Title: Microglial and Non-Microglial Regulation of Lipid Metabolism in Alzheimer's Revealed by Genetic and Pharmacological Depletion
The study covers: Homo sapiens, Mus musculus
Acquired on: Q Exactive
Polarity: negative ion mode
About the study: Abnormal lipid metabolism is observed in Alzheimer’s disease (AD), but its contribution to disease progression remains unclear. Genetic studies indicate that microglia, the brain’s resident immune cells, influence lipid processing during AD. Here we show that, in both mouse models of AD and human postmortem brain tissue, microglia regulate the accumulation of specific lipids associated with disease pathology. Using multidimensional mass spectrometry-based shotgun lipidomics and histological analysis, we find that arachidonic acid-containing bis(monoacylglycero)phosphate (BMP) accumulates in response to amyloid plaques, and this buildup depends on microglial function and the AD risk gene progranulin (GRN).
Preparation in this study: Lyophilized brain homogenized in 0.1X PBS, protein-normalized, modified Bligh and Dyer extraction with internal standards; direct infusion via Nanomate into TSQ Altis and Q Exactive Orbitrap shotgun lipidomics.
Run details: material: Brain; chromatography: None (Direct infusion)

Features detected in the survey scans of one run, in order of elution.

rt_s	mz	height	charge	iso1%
4	586.907	3.2e2	2	102
4	587.421	2.7e2	-	-
5	587.357	2.0e2	-	-
5	586.863	1.8e2	-	-
5	586.351	1.8e2	-	-
5	586.340	1.7e2	-	-
5	586.875	1.7e2	-	-
5	587.378	3.2e2	-	-
5	587.368	2.7e2	-	-
6	587.388	3.5e2	-	-
7	586.329	2.1e2	2	86
9	586.842	2.0e2	-	-
10	587.319	3.0e2	-	-
10	586.806	2.6e2	-	-
10	586.278	2.0e2	-	-
11	587.299	3.4e2	-	-
11	586.290	2.8e2	2	97
11	587.291	3.3e2	-	-
12	586.299	1.9e2	-	-
12	586.272	1.7e2	-	-
13	586.795	2.7e2	-	-
15	587.399	1.4e2	-	-
16	587.349	3.1e2	-	-
16	587.343	2.9e2	-	-
16	586.819	1.9e2	-	-
16	586.319	1.4e2	-	-
16	663.331	1.9e2	-	-
18	586.771	2.0e2	-	-
18	586.255	1.7e2	-	-
19	586.850	1.8e2	-	-
19	587.283	2.5e2	-	-
19	586.247	1.6e2	-	-
19	586.332	1.6e2	-	-
20	586.827	2.8e2	-	-
21	586.763	2.0e2	2	97
22	586.817	2.2e2	-	-
22	663.318	3.0e2	-	-
23	587.290	3.5e2	-	-
23	587.276	2.1e2	-	-
24	586.303	2.5e2	-	-
25	586.292	2.4e2	-	-
27	921.925	5.7e4	-	-
28	874.649	6.9e4	-	-
29	728.458	6.9e4	-	-
30	758.426	6.9e4	-	-
31	684.471	7.2e4	-	-
31	862.469	6.6e4	-	-
32	864.612	7.3e4	-	-
36	904.926	7.3e4	-	-
37	904.513	7.0e4	-	-
37	876.524	6.5e4	-	-
37	794.493	6.2e4	-	-
38	621.353	6.7e4	-	-
38	874.648	5.9e4	-	-
43	536.250	6.8e4	-	-
43	776.938	6.6e4	-	-
45	770.424	7.4e4	-	-
45	655.504	7.3e4	-	-
45	755.497	7.3e4	-	-
45	714.503	7.2e4	-	-
49	681.500	7.1e4	-	-
49	591.399	7.3e4	-	-
49	650.400	7.2e4	-	-
49	874.602	7.0e4	-	-
53	714.504	7.3e4	-	-
53	808.927	7.2e4	-	-
53	975.917	7.3e4	-	-
54	895.577	6.9e4	-	-
55	599.317	7.0e4	-	-
56	730.562	7.3e4	-	-
59	955.926	7.5e4	-	-
60	904.512	7.1e4	-	-
60	873.593	6.5e4	-	-
60	638.949	7.1e4	-	-
61	591.400	7.0e4	-	-
61	902.635	6.6e4	-	-
61	819.570	6.9e4	-	-
62	884.444	6.3e4	-	-
63	590.497	7.0e4	-	-
63	944.506	7.1e4	-	-
65	640.343	7.1e4	-	-
66	776.494	6.5e4	-	-
71	809.561	6.8e4	-	-
71	770.565	7.2e4	-	-
74	815.515	6.4e4	-	-
75	810.941	7.1e4	-	-
76	821.932	6.9e4	-	-
76	784.440	5.8e4	-	-
76	672.877	6.2e4	-	-
77	848.562	6.2e4	-	-
77	552.955	5.9e4	-	-
78	946.577	7.1e4	-	-
78	895.577	6.8e4	-	-
78	991.914	5.5e4	-	-
79	772.581	7.4e4	-	-
80	877.668	6.6e4	-	-
80	746.556	6.7e4	-	-
80	715.566	6.6e4	-	-
81	851.522	7.4e4	-	-
82	786.927	6.8e4	-	-
84	643.445	7.2e4	-	-
84	590.497	7.0e4	-	-
84	866.515	6.9e4	-	-
84	898.505	6.7e4	-	-
85	651.473	6.8e4	-	-
85	640.343	6.7e4	-	-
85	691.941	5.8e4	-	-
86	500.252	7.4e4	-	-
86	918.926	6.4e4	-	-
86	820.638	6.3e4	-	-
86	852.934	5.8e4	-	-
87	849.593	6.7e4	-	-
87	660.951	7.3e4	-	-
88	858.654	7.3e4	-	-
89	529.310	6.1e4	-	-
91	851.608	6.8e4	-	-
91	851.493	6.5e4	-	-
92	912.456	6.9e4	-	-
93	672.877	5.9e4	-	-
93	884.444	5.6e4	-	-
94	895.577	6.9e4	-	-
94	855.933	6.9e4	-	-
94	861.545	6.3e4	-	-
95	904.513	7.0e4	-	-
95	821.932	6.3e4	-	-
95	776.477	6.8e4	-	-
95	802.494	6.1e4	-	-
95	596.353	5.9e4	-	-
96	955.926	7.2e4	-	-
96	746.557	6.4e4	-	-
96	747.431	7.0e4	-	-
97	848.562	6.3e4	-	-
97	830.624	6.9e4	-	-
97	652.948	6.6e4	-	-
97	898.504	6.6e4	-	-
99	670.939	7.4e4	-	-
99	591.399	6.4e4	-	-
99	832.541	7.2e4	-	-
100	824.527	7.3e4	-	-
100	849.593	6.6e4	-	-
101	815.515	6.9e4	-	-
102	858.654	7.3e4	-	-
102	746.556	6.7e4	-	-
102	778.533	7.1e4	-	-
102	866.499	5.7e4	-	-
103	870.618	5.6e4	-	-
103	876.482	7.1e4	-	-
104	770.566	7.3e4	-	-
104	590.497	6.8e4	-	-
105	802.493	6.8e4	-	-
105	855.933	6.0e4	-	-
105	783.568	7.3e4	-	-
105	593.447	7.2e4	-	-
107	847.502	5.8e4	-	-
108	684.471	6.4e4	-	-
108	655.504	6.4e4	-	-
108	818.578	7.2e4	-	-
109	596.353	6.3e4	-	-
109	808.678	6.3e4	-	-
109	760.483	6.9e4	-	-
111	823.540	7.4e4	-	-
111	626.524	7.1e4	-	-
111	820.639	7.1e4	-	-
111	660.951	7.1e4	-	-
111	760.581	6.6e4	-	-
113	702.541	6.9e4	-	-
113	838.536	7.1e4	-	-
114	754.548	7.3e4	-	-
115	802.494	6.9e4	-	-
115	855.933	6.1e4	-	-
115	904.513	6.5e4	-	-
116	851.522	6.4e4	-	-
116	886.503	7.0e4	-	-
117	758.565	7.1e4	-	-
118	952.928	7.0e4	-	-
118	830.624	7.4e4	-	-
119	604.476	6.7e4	-	-
120	626.525	6.9e4	-	-
121	791.597	7.4e4	-	-
121	856.533	7.3e4	-	-
121	628.379	7.1e4	-	-
122	818.579	7.3e4	-	-
122	606.886	6.7e4	-	-
122	808.678	7.4e4	-	-
122	834.575	6.9e4	-	-
122	660.951	6.5e4	-	-
123	599.317	5.4e4	-	-
124	610.448	7.1e4	-	-
125	852.524	6.1e4	-	-
126	855.934	7.3e4	-	-
126	670.939	7.1e4	-	-
126	655.504	7.0e4	-	-
126	848.563	6.8e4	-	-
126	571.108	6.1e4	-	-
128	888.932	6.5e4	-	-
129	851.609	7.1e4	-	-
130	632.445	7.2e4	-	-
130	870.618	7.1e4	-	-
130	599.317	6.7e4	-	-
130	852.524	6.7e4	-	-
131	681.500	7.3e4	-	-
131	732.550	7.2e4	-	-
131	884.444	7.1e4	-	-
131	715.564	7.0e4	-	-
131	628.380	6.4e4	-	-
133	852.934	7.2e4	-	-
133	591.399	6.5e4	-	-
136	786.927	6.4e4	-	-
138	728.457	7.1e4	-	-
138	876.524	6.1e4	-	-
138	873.593	5.8e4	-	-
140	975.917	6.6e4	-	-
140	660.951	6.4e4	-	-
140	794.946	5.8e4	-	-
140	746.408	6.9e4	-	-
141	710.947	7.3e4	-	-
142	743.437	6.3e4	-	-
143	681.500	7.3e4	-	-
143	655.504	6.8e4	-	-
144	782.405	6.3e4	-	-
144	818.605	7.0e4	-	-
144	923.608	6.5e4	-	-
144	590.497	6.2e4	-	-
145	754.512	7.5e4	-	-
145	821.932	6.4e4	-	-
145	795.594	5.7e4	-	-
146	776.433	7.4e4	-	-
147	741.500	7.1e4	-	-
147	866.514	7.2e4	-	-
147	876.525	6.5e4	-	-
148	806.498	6.5e4	-	-
148	755.497	6.2e4	-	-
148	890.680	5.9e4	-	-
149	643.444	6.5e4	-	-
150	904.513	7.1e4	-	-
150	747.432	7.0e4	-	-
150	500.252	6.9e4	-	-
151	608.949	6.8e4	-	-
151	628.379	6.6e4	-	-
152	741.500	7.5e4	-	-
153	856.497	7.4e4	-	-
153	720.856	7.1e4	-	-
153	818.578	7.5e4	-	-
153	604.513	7.4e4	-	-
153	778.533	7.3e4	-	-
153	569.129	7.3e4	-	-
153	596.353	5.9e4	-	-
154	768.953	7.4e4	-	-
154	732.551	6.8e4	-	-
154	806.499	6.7e4	-	-
154	746.557	6.3e4	-	-
154	710.947	7.3e4	-	-
154	873.592	6.4e4	-	-
158	809.933	7.3e4	-	-
158	819.571	7.1e4	-	-
159	895.577	7.4e4	-	-
159	529.309	6.9e4	-	-
159	860.470	5.9e4	-	-
159	626.524	5.6e4	-	-
159	879.497	7.4e4	-	-
159	782.405	6.8e4	-	-
160	856.497	6.5e4	-	-
160	702.540	6.2e4	-	-
161	754.512	7.0e4	-	-
161	786.927	6.0e4	-	-
164	641.524	6.3e4	-	-
164	866.499	6.2e4	-	-
164	849.593	7.3e4	-	-
164	834.944	6.2e4	-	-
166	848.563	6.3e4	-	-
168	820.639	7.4e4	-	-
168	893.617	6.7e4	-	-
169	858.654	6.7e4	-	-
169	873.593	6.7e4	-	-
170	876.482	7.1e4	-	-
170	651.473	5.8e4	-	-
171	776.433	6.1e4	-	-
171	818.579	6.7e4	-	-
172	866.515	6.7e4	-	-
172	754.548	6.3e4	-	-
173	655.504	6.2e4	-	-
173	820.602	6.1e4	-	-
173	880.606	7.2e4	-	-
173	659.053	6.7e4	-	-
174	746.558	7.2e4	-	-
174	822.630	6.3e4	-	-
174	947.580	5.8e4	-	-
174	851.493	7.1e4	-	-
174	849.571	6.1e4	-	-
175	852.934	7.1e4	-	-
176	710.947	7.3e4	-	-
176	830.624	6.9e4	-	-
176	819.570	6.4e4	-	-
177	834.945	7.5e4	-	-
177	626.525	6.3e4	-	-
178	529.310	6.2e4	-	-
179	923.608	6.7e4	-	-
179	782.405	6.4e4	-	-
180	866.500	7.2e4	-	-
180	738.537	6.2e4	-	-
180	770.565	6.2e4	-	-
181	754.548	7.3e4	-	-
181	955.926	6.3e4	-	-
181	652.949	5.9e4	-	-
182	681.500	6.7e4	-	-
183	510.377	6.8e4	-	-
183	599.317	6.4e4	-	-
184	824.527	7.1e4	-	-
184	743.438	6.4e4	-	-
184	888.932	7.4e4	-	-
184	590.497	5.9e4	-	-
184	890.680	5.9e4	-	-
185	702.541	6.7e4	-	-
185	819.571	6.3e4	-	-
185	741.500	6.9e4	-	-
186	500.252	6.6e4	-	-
186	652.949	6.2e4	-	-
186	895.577	7.0e4	-	-
187	820.639	6.0e4	-	-
187	746.558	5.8e4	-	-
187	823.540	6.4e4	-	-
189	651.472	7.1e4	-	-
189	946.576	6.7e4	-	-
189	571.108	5.8e4	-	-
190	834.575	7.2e4	-	-
192	710.947	7.1e4	-	-
193	715.564	7.1e4	-	-
193	821.465	6.2e4	-	-
193	754.548	5.9e4	-	-
193	975.917	5.5e4	-	-
194	872.516	6.2e4	-	-
194	655.504	7.2e4	-	-
194	820.601	6.0e4	-	-
195	955.927	6.0e4	-	-
195	629.373	5.8e4	-	-
195	728.458	5.5e4	-	-
196	659.053	6.9e4	-	-
196	916.506	6.6e4	-	-
197	895.577	7.3e4	-	-
197	851.521	6.6e4	-	-
198	851.608	7.3e4	-	-
198	720.856	7.2e4	-	-
199	975.917	6.4e4	-	-
200	810.596	7.4e4	-	-
200	681.500	7.2e4	-	-
200	708.935	7.1e4	-	-
200	760.581	6.8e4	-	-
200	754.548	6.6e4	-	-
200	888.932	6.6e4	-	-
200	821.932	6.6e4	-	-
201	821.465	7.2e4	-	-
201	895.577	6.2e4	-	-
202	855.933	6.8e4	-	-
203	856.497	7.0e4	-	-
203	848.563	6.8e4	-	-
203	599.316	7.1e4	-	-
205	626.524	6.3e4	-	-
205	569.129	6.0e4	-	-
206	898.505	7.2e4	-	-
206	895.577	6.8e4	-	-
206	808.678	6.1e4	-	-
206	782.405	7.0e4	-	-
207	591.399	6.6e4	-	-
207	660.445	6.2e4	-	-
207	794.504	7.0e4	-	-
207	988.839	6.0e4	-	-
208	655.504	6.1e4	-	-
208	888.931	6.0e4	-	-
209	893.616	6.9e4	-	-
209	597.426	6.1e4	-	-
209	667.941	7.4e4	-	-
210	604.513	7.5e4	-	-
210	500.252	6.7e4	-	-
210	752.941	6.4e4	-	-
210	879.497	6.3e4	-	-
213	754.548	7.0e4	-	-
213	626.525	6.7e4	-	-
213	558.952	6.7e4	-	-
213	904.513	6.4e4	-	-
213	851.522	6.1e4	-	-
214	652.949	5.7e4	-	-
215	898.484	6.8e4	-	-
215	560.251	5.3e4	-	-
216	786.927	6.7e4	-	-
216	815.722	7.4e4	-	-
217	717.937	6.8e4	-	-
217	597.426	6.0e4	-	-
218	528.447	7.4e4	-	-
218	575.945	6.3e4	-	-
218	820.539	6.1e4	-	-
219	608.949	7.5e4	-	-
219	879.497	6.9e4	-	-
219	510.455	6.6e4	-	-
219	810.596	5.0e4	-	-
219	569.129	7.3e4	-	-
219	693.442	7.0e4	-	-
219	529.310	6.9e4	-	-
219	870.618	6.9e4	-	-
219	946.577	6.9e4	-	-
220	660.951	6.4e4	-	-
